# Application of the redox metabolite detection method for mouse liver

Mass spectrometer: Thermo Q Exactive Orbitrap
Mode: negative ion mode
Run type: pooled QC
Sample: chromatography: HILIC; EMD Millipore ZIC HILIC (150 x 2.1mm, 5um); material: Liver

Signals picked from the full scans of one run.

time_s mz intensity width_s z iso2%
223 202.987 2.1e5 9 - -
224 812.923 1.4e6 35 - -
224 91.022 1.0e6 34 - -
224 256.974 4.5e5 12 - -
224 531.943 3.6e5 19 - -
224 153.988 3.1e5 15 - -
224 258.092 2.9e5 15 - -
224 394.751 1.9e5 6 - -
226 215.995 7.3e5 24 - -
226 138.992 3.3e5 7 - -
226 226.008 2.8e5 9 - -
226 307.004 2.6e5 9 - -
226 112.987 2.4e5 12 - -
227 257.981 4.0e8 21 1 9
227 229.987 3.9e7 20 - -
227 169.992 1.9e7 22 1 -
227 275.979 8.4e6 19 - -
227 196.979 4.0e6 22 - -
227 231.982 3.9e6 18 1 5
227 260.987 3.4e6 18 - -
227 232.974 2.6e6 18 1 -
227 242.982 2.1e6 21 - -
227 213.992 2.0e6 21 - -
227 198.990 1.8e6 18 - -
227 351.979 1.8e6 20 - -
227 172.023 1.4e6 18 - -
227 274.980 1.1e6 19 - -
227 244.973 1.1e6 16 - -
227 199.982 9.8e5 22 - -
227 245.982 8.7e5 18 - -
227 416.947 8.2e5 52 1 -
227 277.976 8.1e5 19 - -
227 204.979 7.6e5 22 - -
227 193.008 7.0e5 97 - -
227 394.931 6.4e5 7 - -
227 228.979 6.1e5 11 - -
227 232.993 6.0e5 6 - -
227 162.002 5.9e5 18 - -
227 794.939 5.8e5 25 - -
227 261.996 5.3e5 24 - -
227 308.990 4.9e5 19 - -
227 259.970 4.4e5 10 - -
227 201.992 4.1e5 22 - -
227 228.008 3.0e5 9 - -
229 152.989 2.8e7 22 1 5
229 138.020 2.5e6 22 - -
229 276.988 1.2e6 25 - -
229 203.995 9.0e5 21 - -
229 217.987 8.2e5 19 - -
229 216.979 7.8e5 24 - -
229 261.973 7.5e5 19 - -
229 201.021 4.9e5 18 - -
229 139.985 4.6e5 16 - -
229 494.891 4.4e5 8 - -
229 134.007 3.6e5 21 - -
229 168.045 2.9e5 13 - -
229 184.023 2.6e5 9 - -
229 87.045 1.9e5 6 - -
230 305.970 5.7e5 14 - -
230 257.955 3.0e5 7 - -
230 261.519 2.0e5 22 - -
230 394.965 3.7e8 24 - -
230 306.985 4.1e7 22 1 -
230 396.960 3.0e7 24 1 2
230 790.942 2.4e7 25 1 24
230 230.990 5.0e6 21 - -
230 260.980 4.6e6 19 - -
230 261.980 3.4e6 18 1 -
230 227.005 2.4e6 20 - -
230 257.996 2.3e6 18 - -
230 199.010 2.2e6 21 1 -
230 228.013 1.8e6 18 1 -
230 233.981 1.5e6 16 - -
230 352.971 1.3e6 16 - -
230 230.981 1.0e6 22 - -
230 257.963 8.9e5 16 - -
230 87.885 7.6e5 25 - -
230 98.743 6.6e5 25 - -
230 87.883 5.9e5 22 - -
230 225.997 5.2e5 6 - -
230 168.984 5.0e5 22 - -
230 201.002 4.9e5 19 - -
230 214.987 4.6e5 22 - -
230 262.989 3.8e5 16 - -
230 164.989 3.7e5 16 - -
230 197.480 3.7e5 12 - -
230 174.002 3.7e5 15 - -
230 123.986 3.6e5 12 - -
230 214.995 3.6e5 10 - -
230 661.122 3.2e5 37 1 -
230 212.984 3.1e5 25 - -
230 241.974 2.9e5 8 - -
230 78.906 2.6e5 16 - -
230 87.996 2.3e5 21 - -
232 138.986 5.1e7 22 1 4
232 259.984 3.6e7 21 - -
232 153.997 2.7e7 25 1 5
232 197.987 1.7e7 22 - -
232 273.976 7.6e6 20 - -
232 303.975 6.5e6 19 - -
